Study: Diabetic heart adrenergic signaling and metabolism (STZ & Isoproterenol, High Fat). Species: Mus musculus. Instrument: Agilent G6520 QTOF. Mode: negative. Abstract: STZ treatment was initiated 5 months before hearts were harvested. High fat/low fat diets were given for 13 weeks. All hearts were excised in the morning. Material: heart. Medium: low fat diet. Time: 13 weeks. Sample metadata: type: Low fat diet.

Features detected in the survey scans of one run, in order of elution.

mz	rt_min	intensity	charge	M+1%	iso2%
796.012	9.09	1.1e3	1	72	-
810.984	9.09	7.5e2	-	-	-
256.224	9.10	1.6e3	-	-	-
830.967	9.10	1.5e3	-	-	-
838.970	9.10	1.3e3	-	-	-
303.219	9.10	9.2e2	-	-	-
963.981	9.10	8.1e2	-	-	-
188.080	9.10	7.6e2	-	-	-
401.930	9.10	7.3e2	-	-	-
176.029	9.12	3.0e3	-	-	-
689.984	9.12	2.5e3	1	22	45
433.956	9.12	2.0e3	-	-	-
1087.000	9.12	1.8e3	1	39	51
1108.978	9.12	9.3e2	-	-	-
429.106	9.12	9.2e2	-	-	-
1105.560	9.12	8.9e2	1	55	-
376.951	9.12	8.1e2	-	-	-
558.966	9.14	2.4e3	-	-	-
961.989	9.14	2.2e3	-	-	-
310.981	9.14	2.0e3	-	-	-
285.087	9.14	1.2e3	-	-	-
457.974	9.15	1.1e3	-	-	-
771.916	9.15	9.0e2	-	-	-
858.957	9.17	3.0e3	-	-	-
292.970	9.17	1.5e3	-	-	-
1104.559	9.17	1.4e3	-	-	-
909.476	9.17	1.3e3	-	-	-
1005.953	9.17	1.3e3	-	-	-
727.940	9.17	1.1e3	-	-	-
860.953	9.17	1.0e3	-	-	-
1159.951	9.17	8.0e2	-	-	-
852.947	9.17	7.7e2	-	-	-
477.936	9.19	2.1e3	-	-	-
580.947	9.19	2.1e3	-	-	-
158.072	9.19	1.7e3	-	-	-
769.921	9.19	1.3e3	-	-	-
170.071	9.19	1.2e3	-	-	-
308.016	9.19	1.1e3	-	-	-
214.133	9.19	1.0e3	-	-	-
229.959	9.19	9.8e2	-	-	-
